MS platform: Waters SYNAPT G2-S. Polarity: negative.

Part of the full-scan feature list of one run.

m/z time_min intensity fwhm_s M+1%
601.285 7.37 6.0e2 7 -
585.303 7.39 2.7e3 4 39
735.373 7.39 2.4e3 8 37
406.151 7.39 1.3e3 4 -
464.300 7.40 3.3e3 4 39
647.342 7.40 2.7e3 5 -
509.274 7.40 2.7e3 5 -
464.183 7.40 2.3e3 6 -
487.305 7.40 2.1e3 5 -
446.133 7.40 1.9e3 5 -
1019.564 7.40 1.3e3 4 -
424.151 7.40 1.2e3 9 -
715.330 7.40 1.1e3 5 -
355.249 7.40 9.8e2 3 -
555.293 7.40 9.2e2 5 52
663.373 7.40 8.8e2 6 -
353.233 7.42 2.3e3 5 -
503.337 7.42 2.0e3 4 -
667.273 7.42 1.2e3 7 45
622.302 7.42 1.0e3 5 39
1052.576 7.42 9.5e2 7 49
354.236 7.42 9.1e2 4 -
513.287 7.42 8.7e2 5 -
534.297 7.42 8.0e2 11 -
421.220 7.42 7.5e2 5 -
371.243 7.42 5.0e2 19 -
803.245 7.42 4.9e2 6 -
462.286 7.44 4.2e3 3 27
369.228 7.44 4.1e3 11 25
437.216 7.44 2.5e3 7 27
543.255 7.44 1.8e3 5 20
169.087 7.44 1.1e3 5 -
195.103 7.44 1.0e3 5 -
476.246 7.44 9.0e2 7 -
311.622 7.44 7.4e2 11 -
735.262 7.44 6.3e2 6 -
559.250 7.44 4.6e2 6 -
331.249 7.46 4.6e3 3 -
779.399 7.46 2.6e3 7 32
491.263 7.46 2.2e3 4 43
